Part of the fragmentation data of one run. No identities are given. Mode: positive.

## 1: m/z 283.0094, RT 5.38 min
'103.0533','34'  '108.0220','65'  '116.9658','30'  '122.9335','32'  '133.0632','37'  '137.0144','32'  '151.0413','46'  '159.0419','29'  '185.0802','32'  '195.0866','31'  '212.0876','39'  '214.8530','34'  '225.0534','34'  '240.0768','100'

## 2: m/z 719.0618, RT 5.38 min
'128.9096','24'  '239.1112','21'  '285.1793','28'  '353.9936','21'  '354.0311','22'  '379.8489','22'  '380.0274','22'  '380.7222','27'  '436.7481','22'  '437.1879','100'  '438.2052','48'  '463.2979','23'  '540.7897','22'  '568.3181','21'

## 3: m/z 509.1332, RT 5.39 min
'159.0934','40'  '168.0800','31'  '198.1160','25'  '239.1308','23'  '309.1349','25'  '310.1470','26'  '312.1518','30'  '340.1737','20'  '343.1895','39'  '377.1482','27'  '378.1413','23'  '437.2326','100'  '438.2337','26'  '439.2347','21'

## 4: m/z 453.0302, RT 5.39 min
'111.9622','25'  '119.0892','29'  '124.0816','26'  '144.0815','88'  '168.0774','26'  '183.0876','27'  '185.1055','87'  '186.0999','25'  '211.0833','28'  '280.8303','24'  '282.1567','36'  '310.1568','100'  '356.1278','25'  '357.0336','25'

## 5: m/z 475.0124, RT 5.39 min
'122.0217','43'  '129.0815','29'  '138.0158','30'  '143.0743','34'  '144.0803','100'  '185.1078','89'  '186.1080','33'  '243.0856','36'  '244.1542','32'  '277.1304','35'  '282.1564','58'  '310.1529','42'  '359.3841','28'  '360.1352','45'

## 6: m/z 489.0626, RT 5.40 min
'103.0534','24'  '130.0624','24'  '132.0973','33'  '144.0814','68'  '161.1422','23'  '171.0940','28'  '181.0653','25'  '182.0979','27'  '182.8533','26'  '185.1097','100'  '283.1665','24'  '310.1534','86'  '372.9070','24'  '392.8327','26'

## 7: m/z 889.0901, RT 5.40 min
'138.0181','18'  '226.9416','14'  '235.2403','14'  '310.1409','14'  '378.1406','16'  '429.2484','14'  '435.1889','33'  '436.2994','13'  '437.1912','100'  '438.1966','46'  '512.0338','22'  '540.8735','13'  '604.8424','15'  '700.3848','15'

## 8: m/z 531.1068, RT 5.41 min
'134.1110','30'  '146.0549','100'  '215.0925','34'  '219.0982','28'  '226.9236','30'  '229.7355','39'  '233.9538','37'  '239.0899','30'  '261.0946','30'  '276.1307','38'  '320.0041','26'  '360.1240','42'  '437.2103','31'  '475.1756','31'

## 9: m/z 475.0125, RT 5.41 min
'98.0624','35'  '101.0510','34'  '117.9841','35'  '144.0778','96'  '145.0811','71'  '156.0768','35'  '185.1047','100'  '211.0874','38'  '211.1094','34'  '232.0007','38'  '257.1032','33'  '282.1646','96'  '310.1555','74'  '349.6823','35'

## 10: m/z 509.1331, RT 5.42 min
'159.0910','39'  '168.0783','26'  '179.2276','22'  '185.1043','20'  '197.1052','20'  '198.1094','23'  '199.1190','23'  '207.0975','20'  '295.1262','19'  '297.1366','31'  '341.1739','24'  '343.1959','42'  '437.2311','100'  '438.2317','50'

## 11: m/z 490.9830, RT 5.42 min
'130.0625','18'  '132.0790','21'  '162.9360','17'  '177.0997','21'  '185.1080','100'  '204.0243','24'  '240.1036','22'  '261.9994','24'  '273.1723','22'  '282.1674','34'  '297.1469','18'  '310.1555','53'  '353.1334','19'  '387.1457','17'

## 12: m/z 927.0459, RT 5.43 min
'310.1499','29'  '321.9226','11'  '360.1348','48'  '361.1355','12'  '362.1136','11'  '471.1741','27'  '472.1751','14'  '474.1136','13'  '475.1614','100'  '476.1553','20'  '531.2667','14'  '679.9680','18'  '791.0008','12'  '923.0128','42'

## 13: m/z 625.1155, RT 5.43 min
'169.0747','12'  '185.1064','13'  '212.1164','20'  '231.8946','9'  '256.0971','16'  '257.0995','19'  '264.8226','9'  '269.1020','10'  '271.1241','100'  '272.1261','10'  '283.1184','47'  '326.1582','14'  '355.1862','15'  '356.1882','10'

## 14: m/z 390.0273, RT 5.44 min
'169.0900','17'  '230.0366','23'  '231.0433','32'  '232.0511','61'  '234.0351','26'  '236.0326','15'  '244.0522','28'  '245.0598','18'  '258.0670','50'  '260.0673','15'  '302.1301','100'  '303.1348','16'  '304.1267','34'  '305.1175','21'

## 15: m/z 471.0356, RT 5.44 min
'185.1049','65'  '197.1051','77'  '218.0945','61'  '225.0478','65'  '232.0491','70'  '240.1128','61'  '268.1462','65'  '282.1628','84'  '291.1529','75'  '292.8670','72'  '310.1843','74'  '319.0153','100'  '326.0962','65'  '383.0330','65'

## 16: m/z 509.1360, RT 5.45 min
'96.0507','35'  '159.0867','80'  '185.1157','50'  '198.0924','34'  '209.1245','42'  '210.1302','35'  '227.1876','38'  '238.1247','44'  '256.0894','36'  '291.1631','34'  '295.1227','38'  '435.9131','36'  '437.2350','100'  '451.2499','35'

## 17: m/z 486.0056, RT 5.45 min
'112.9987','26'  '130.0629','71'  '132.0803','40'  '136.0122','44'  '144.0822','82'  '185.1157','27'  '190.0861','40'  '237.0555','43'  '241.0822','27'  '269.0809','100'  '281.0768','75'  '282.0760','52'  '328.0903','29'  '440.1451','33'

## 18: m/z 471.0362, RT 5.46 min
'116.0550','63'  '167.9017','60'  '201.0077','68'  '211.0889','56'  '222.0984','76'  '249.0516','74'  '262.0652','60'  '313.2223','73'  '321.0159','68'  '338.1629','87'  '360.1578','61'  '392.2134','58'  '419.2744','58'  '456.1482','100'

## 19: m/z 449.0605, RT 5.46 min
'115.0537','5'  '128.0028','5'  '144.0778','14'  '183.0895','6'  '184.0934','6'  '185.1048','23'  '211.0856','18'  '213.1006','8'  '239.0766','5'  '254.1276','100'  '255.1329','18'  '256.1377','10'  '282.1223','34'  '283.1244','11'

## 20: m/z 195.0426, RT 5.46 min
'95.0525','14'  '120.9052','17'  '121.0256','100'  '122.0283','11'  '131.0083','43'  '134.0349','37'  '149.0051','30'  '149.0609','27'  '154.9399','19'  '167.0646','25'  '172.0455','22'

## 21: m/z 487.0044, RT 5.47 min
'107.0514','23'  '132.0823','42'  '137.0238','29'  '148.0542','27'  '162.1030','28'  '164.1040','22'  '176.0707','28'  '185.1074','22'  '198.0922','22'  '269.0789','100'  '270.0850','33'  '281.0790','48'  '295.0164','22'  '327.0850','26'

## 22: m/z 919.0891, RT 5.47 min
'321.9299','7'  '359.9463','6'  '362.8673','6'  '433.9476','6'  '471.1800','100'  '472.1800','33'  '473.2060','12'  '545.9585','8'  '565.9526','9'  '565.9680','7'  '675.9976','6'  '677.9719','15'  '678.9698','8'  '789.9880','27'

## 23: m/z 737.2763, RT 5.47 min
'144.0758','61'  '162.1214','54'  '183.9881','53'  '225.0386','48'  '265.2014','58'  '302.8967','66'  '323.1161','58'  '411.2522','56'  '415.9028','63'  '471.1846','100'  '488.8694','47'  '575.8253','70'  '656.0792','52'  '671.1009','47'

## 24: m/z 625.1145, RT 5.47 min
'142.0772','40'  '170.0827','37'  '208.9200','39'  '223.0129','41'  '257.0998','63'  '271.1204','100'  '285.1425','73'  '326.1678','51'  '355.1879','52'  '356.1824','40'  '378.1482','38'  '433.0502','41'  '504.1826','38'  '622.7008','41'

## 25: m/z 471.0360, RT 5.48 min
'165.9732','75'  '191.0411','84'  '213.0773','71'  '217.0857','87'  '218.0331','77'  '282.0591','80'  '295.1499','82'  '303.0597','93'  '371.0376','80'  '407.1339','100'  '456.1633','68'  '457.1969','75'  '458.1677','66'  '468.3399','68'

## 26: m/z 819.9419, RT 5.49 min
'112.0777','34'  '168.1013','17'  '190.0328','28'  '258.0193','12'  '301.1079','17'  '343.0527','25'  '384.1366','11'  '389.0564','17'  '390.0725','13'  '432.1384','100'  '433.1449','22'  '434.1346','28'  '454.1229','54'  '455.1293','27'

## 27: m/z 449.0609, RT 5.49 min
'98.1037','9'  '144.0779','34'  '147.0896','13'  '147.1717','11'  '185.1086','18'  '190.0341','10'  '211.0867','23'  '211.1233','14'  '213.1025','9'  '239.0776','12'  '254.1286','100'  '255.1337','20'  '282.1210','29'  '283.1320','11'

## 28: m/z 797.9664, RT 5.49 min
'102.0916','25'  '112.0760','13'  '130.1124','12'  '190.0342','71'  '191.0334','13'  '218.0260','38'  '273.0632','19'  '321.0701','29'  '420.2533','12'  '432.1402','65'  '433.1370','25'  '434.1404','18'  '450.1532','100'  '451.1591','16'

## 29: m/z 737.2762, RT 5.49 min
'99.9894','85'  '112.0760','81'  '135.0091','92'  '262.0894','85'  '288.9326','96'  '307.1479','77'  '415.0227','77'  '463.7483','87'  '538.4047','100'  '565.1408','87'  '626.8202','94'  '647.1026','96'  '678.8730','77'  '734.6083','91'

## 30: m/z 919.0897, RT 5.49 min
'250.9014','22'  '378.1523','24'  '399.9652','22'  '453.9454','28'  '454.9449','30'  '459.9715','26'  '471.1769','89'  '472.1817','30'  '545.9632','25'  '565.9612','29'  '677.9727','84'  '678.9998','23'  '788.7983','23'  '789.9915','100'

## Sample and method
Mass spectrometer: maXis
Method: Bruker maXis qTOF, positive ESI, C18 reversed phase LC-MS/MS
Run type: standard
Material: natural product library compound MLS001075556
Data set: NIH Natural Products Library
